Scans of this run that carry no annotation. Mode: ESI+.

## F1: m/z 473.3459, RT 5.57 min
473.3484 999
471.3330 139
453.3336 136
471.2884 130
229.1553 87
149.1353 73
457.3411 73
93.0696 71
209.1177 68
275.1602 68
455.3541 67
454.3376 62
175.1094 61
135.0939 59

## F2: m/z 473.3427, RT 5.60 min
473.3473 999
471.3251 182
470.3337 89
133.1001 87
455.3111 78
437.3444 77
454.3334 71
153.1273 67
233.1549 67
439.2945 67
175.1309 66
455.3457 65
107.0837 60
403.1995 58

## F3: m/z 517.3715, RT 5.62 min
517.3699 999
184.0724 292
515.3465 286
175.1325 235
195.1235 183
287.1685 180
111.0834 165
501.3246 161
89.0584 143
233.1905 137
250.1876 134
343.7130 134
121.1018 131
125.0933 128

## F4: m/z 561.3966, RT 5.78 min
561.3932 999
133.0856 291
559.3787 278
307.2628 268
558.8334 223
559.3331 220
89.0601 197
558.3669 197
81.0700 170
541.3127 159
279.2335 154
109.1018 152
349.2335 144
558.4678 144

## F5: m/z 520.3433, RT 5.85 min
184.0740 999
520.3385 983
517.3124 459
104.1082 344
125.0959 175
518.3671 129
189.1213 108
517.3767 108
307.2542 95
518.3237 95
435.4915 94
107.0833 90
125.0004 90
166.0665 90

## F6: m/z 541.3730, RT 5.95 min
541.3717 999
539.3202 261
133.0856 153
539.3552 141
538.8179 81
527.3128 69
125.0955 62
323.2577 60
307.2650 55
105.0720 55
227.1274 55
521.3427 54
89.0575 52
177.1104 49

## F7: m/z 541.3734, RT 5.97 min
541.3719 999
539.3228 175
539.3501 169
538.3392 126
371.2452 105
323.2566 81
213.1131 79
227.1249 74
125.0943 73
357.2294 67
89.0582 60
83.0840 59
527.3185 56
397.2287 55

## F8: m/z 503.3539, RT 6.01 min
503.3539 999
307.2646 215
433.1917 146
415.1847 132
501.3657 85
85.0997 77
451.2070 60
456.2082 59
501.3423 58
501.2698 54
83.0817 53
221.1358 53
177.1099 52
143.1067 46

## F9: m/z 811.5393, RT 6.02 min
811.5377 999
809.4470 75
807.5852 42
807.4519 32
808.5875 32
227.2001 30
808.5445 18
807.5277 17
809.5442 16
133.0842 14
139.1112 14
307.2692 14
808.9767 14
313.2726 11

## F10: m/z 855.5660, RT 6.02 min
855.5675 999
853.5842 545
853.4708 119
851.5625 70
227.2002 40
323.2535 31
852.5574 28
853.7089 23

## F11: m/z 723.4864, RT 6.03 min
723.4864 999
721.4047 25
307.2635 18
720.4111 16
720.4870 11
721.5225 10
184.0728 9
293.2135 8
385.1772 8
189.1105 8
719.4177 8
227.1940 6
109.1018 6
221.1464 6

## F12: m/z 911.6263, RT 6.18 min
911.6254 999
908.5493 17
907.5625 16
909.5807 15
907.6833 14
907.5018 12
117.0889 11
908.6452 11
893.5715 9
184.0740 8
908.0081 8
235.1626 7
909.0333 7
449.2547 7

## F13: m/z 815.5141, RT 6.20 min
815.5116 999
811.5594 43
729.4000 38
812.5597 30
813.5068 27
812.4859 25
515.2618 23
811.4813 22
87.0431 20
813.4617 18
523.2910 15
516.2722 15
551.3167 14
147.0801 13

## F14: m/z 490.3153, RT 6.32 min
490.3112 999
133.0856 258
89.0592 189
177.1122 138
487.3052 105
487.8040 82
85.1002 78
487.3584 62
199.1291 61
155.1007 61
413.3234 52
488.3155 50
102.0667 49
221.1420 45

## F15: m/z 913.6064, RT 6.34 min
913.6078 999
909.6157 54
910.6147 31
911.6196 16
133.0857 6

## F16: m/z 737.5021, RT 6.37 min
737.5023 999
734.5552 6

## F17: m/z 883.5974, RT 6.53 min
883.5965 999
881.5844 73
879.6391 29
879.5708 15
835.5757 12
880.6611 12
157.1279 12
880.6158 10
133.0867 10
227.1232 9
171.1170 8
878.6285 8
89.0608 7
207.1372 7

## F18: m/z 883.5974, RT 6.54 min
883.5968 999
881.5823 39
880.6422 25
879.6479 25
879.5283 10
89.0610 10
880.5286 9
131.0709 6
87.0449 6
415.3293 5
159.1143 5

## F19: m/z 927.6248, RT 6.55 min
927.6230 999
923.6639 47
925.5770 22
925.6325 19
923.5723 14
89.0593 11
924.6196 9
653.4444 9
99.1145 7
654.4314 7
199.1373 6
926.0906 6
251.1833 6
439.3325 6

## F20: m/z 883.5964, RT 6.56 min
883.5966 999
881.5872 29
880.6389 18
879.6404 16
881.5367 12
879.5581 12
880.5715 10
879.5962 10
880.0145 7
171.0638 6
89.0578 5
99.1125 5
215.1330 5

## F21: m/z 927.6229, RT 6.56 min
927.6234 999
923.6644 31
924.6646 15
925.6006 14
923.6024 13
133.0861 11
924.5685 10
631.4069 9
453.3170 6
730.4288 6
924.0547 6
925.4827 6
925.5225 5
89.0576 5

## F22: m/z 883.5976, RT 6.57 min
883.5970 999
879.6481 22
881.5923 16
880.5825 13
880.6440 13

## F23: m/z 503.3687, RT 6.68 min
501.3737 999
117.0905 108
108.0863 81
137.1068 69
175.1318 59
89.0599 49

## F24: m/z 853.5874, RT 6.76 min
853.5861 999
851.5621 19
849.6380 17
177.1100 12
850.5222 9
89.0601 9
850.6438 8
850.5685 7
849.5215 6
184.0702 6
243.1594 6
109.0669 5
832.6122 5
851.6359 5

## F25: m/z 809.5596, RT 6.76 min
809.5602 999
805.5182 20
807.5480 11
805.5956 9
806.4901 7
567.3522 7
806.5657 7
806.6019 7
807.4736 6
419.2819 6
184.0730 6
199.1392 6
325.2553 6
806.0292 6

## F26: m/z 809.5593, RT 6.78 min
809.5599 999
805.6210 17
805.5340 9
807.5181 9
806.5086 9
806.6067 8
133.0874 7
807.4499 6
134.1028 5

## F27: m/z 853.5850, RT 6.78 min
853.5853 999
851.5549 17
849.6462 15
184.0748 9
849.5290 9
399.3115 7
133.0855 7
189.0876 7
850.6424 6
570.4053 6
850.5618 5
189.1677 5
321.2471 5

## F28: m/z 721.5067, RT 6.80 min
721.5070 999
719.4338 23
133.0838 16
89.0575 16
184.0727 15
718.5607 14
717.9539 9
718.4261 8
718.4587 7
135.1010 7
227.1312 6
703.4427 6
271.2592 5

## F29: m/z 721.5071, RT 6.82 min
721.5073 999
184.0732 22
719.5029 17
718.4478 12
719.4132 12
89.0585 9
179.1042 8
717.9338 7
718.9442 7
287.1433 6
719.9924 6
718.5004 6
137.0960 5

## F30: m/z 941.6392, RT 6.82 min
941.6381 999
937.6850 30
938.6870 12
939.6078 10
937.6204 8
938.6100 7
89.0622 5

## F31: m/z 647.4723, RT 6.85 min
647.4709 999
643.9120 137
644.4169 128
133.0867 35
645.4469 25
644.9237 24
89.0585 20
643.4166 19
184.0749 17
283.2641 13
177.1099 12
644.5158 9
117.0913 9
270.3154 8

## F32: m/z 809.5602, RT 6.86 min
809.5602 999
805.6024 14
807.5484 9
133.0858 8
806.5326 7
806.6090 6
807.4612 6
805.5496 6

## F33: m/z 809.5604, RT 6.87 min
809.5591 999
805.6073 18
805.5171 10
806.6102 9

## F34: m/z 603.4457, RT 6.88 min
603.4434 999
599.8900 191
600.3884 113
133.0854 47
89.0601 45
600.8893 33
601.4203 28
283.2609 26
177.1128 22
270.3142 13
210.1166 11
599.3879 9
85.0996 9
107.0695 8

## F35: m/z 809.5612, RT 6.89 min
809.5597 999
805.6146 13
805.5239 7
806.5302 7
806.6118 6
807.5372 6
807.4537 5

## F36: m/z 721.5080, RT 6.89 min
721.5076 999
184.0726 10
719.4155 8
718.5524 8
719.4912 6
133.0862 6
717.4744 5

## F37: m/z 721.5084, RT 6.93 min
721.5078 999
719.4592 8
309.2779 7
184.0734 6
89.0597 6
717.4737 5
718.4778 5

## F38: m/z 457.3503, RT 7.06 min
457.3504 999
455.3517 158
437.3416 10
439.3504 9
421.3425 7

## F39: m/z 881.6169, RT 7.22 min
881.6162 999
879.5896 25
309.2783 24
877.5539 23
878.5561 15
133.0861 9
879.5450 9
369.2968 8
877.6494 7
878.0380 7
879.6618 6
878.4730 6
307.2612 6
177.1091 5

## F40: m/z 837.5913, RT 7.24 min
837.5917 999
309.2752 26
833.5221 25
834.5190 17
835.5129 14
833.6296 13
835.5736 13
133.0875 12
833.4442 10
369.3021 10
834.5656 9
835.4694 6
89.0589 6
834.6309 6

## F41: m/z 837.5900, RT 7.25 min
837.5907 999
835.5692 25
834.5187 13
833.6420 10
833.5133 10
89.0593 10
834.0254 9
177.1059 8
835.4976 8
834.6312 7
309.2671 7
283.2630 6
133.0876 6
835.0135 5

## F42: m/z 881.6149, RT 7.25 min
881.6161 999
877.5432 20
878.5355 18
879.0556 15
878.0428 14
879.5991 13
879.5464 12
133.0844 11
89.0603 10
878.6803 9
877.6419 9
878.5931 8
441.3392 6
131.0659 5

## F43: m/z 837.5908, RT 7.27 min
837.5903 999
834.5164 27
89.0600 18
833.5135 18
133.0874 18
835.5219 17
834.0179 13
835.0101 11
833.6207 9
177.1142 9
184.0728 7
836.0128 7
215.1262 7
835.6533 6

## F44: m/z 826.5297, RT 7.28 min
823.5751 999
826.5265 873
824.5724 569
283.2631 205
824.0470 196
177.1100 55
89.0595 42

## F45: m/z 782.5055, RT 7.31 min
782.5018 999
779.5483 967
780.5505 452
283.2636 218
780.0206 203
89.0585 109
133.0865 91
177.1117 60
284.2676 42

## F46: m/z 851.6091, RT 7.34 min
851.6068 999
848.5346 18
849.5394 12
309.2829 11
849.0431 11
848.6539 7
847.5538 6
847.6424 6

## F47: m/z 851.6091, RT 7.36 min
851.6062 999
847.5516 14
309.2780 14
848.5434 13
849.5487 9
847.6530 9
310.2829 6

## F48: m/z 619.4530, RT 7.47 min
617.4613 999
540.0065 91
117.0906 89
137.1060 82
175.1337 80
311.2958 66
233.1749 62
204.1539 58
108.0854 58
309.2789 57
166.1272 50
89.0595 48
558.0176 47
133.0845 44

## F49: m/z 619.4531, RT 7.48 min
617.4601 999
117.0915 96
175.1333 87
540.0069 76
137.1061 75
233.1759 71
204.1549 55
166.1278 53
108.0848 47
309.2779 47
477.9900 45

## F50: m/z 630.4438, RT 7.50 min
628.4106 999
186.1237 847
309.2788 756
627.4078 668
117.0904 562
244.1670 475
215.1451 446
628.9105 429
447.2910 359
389.2514 315
505.3351 311
273.1897 253
311.2932 240
563.3757 240

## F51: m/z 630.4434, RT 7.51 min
186.1238 999
215.1447 659
628.4113 633
309.2792 562
117.0898 482
627.4148 416
157.1033 390
175.1345 362
244.1649 358
273.1863 318
447.2921 293
389.2520 265
81.0316 261
505.3349 224

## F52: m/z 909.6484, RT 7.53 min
909.6476 999
907.5944 8
905.6978 7
905.6098 5

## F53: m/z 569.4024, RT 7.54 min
569.4028 999
569.8755 7

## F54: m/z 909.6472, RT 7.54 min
909.6477 999
907.5867 12
905.6998 11
906.7068 7
906.5981 7

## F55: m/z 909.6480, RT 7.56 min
909.6465 999
905.6960 15
906.6888 8

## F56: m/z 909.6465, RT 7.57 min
909.6461 999
905.6909 12
905.6219 9
907.5974 9
309.2795 6

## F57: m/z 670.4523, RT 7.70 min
670.4547 999
668.4763 41
175.1313 40
115.0765 40
177.1114 35
667.4306 33
186.1242 29
215.1455 29
133.0862 29
117.0893 29
166.1261 24
309.2819 24
108.0843 23
311.2941 23

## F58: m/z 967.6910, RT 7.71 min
967.6912 999
963.7419 18
965.6357 16
963.6357 8
964.7372 7
964.6066 6
115.1138 6
964.6384 6

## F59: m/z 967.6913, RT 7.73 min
967.6903 999
963.7371 12
964.6345 9
964.7350 8
965.6353 8
963.6144 7
963.6453 7

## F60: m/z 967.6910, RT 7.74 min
967.6909 999
963.7404 14
963.6221 9
965.6456 9
964.7418 7
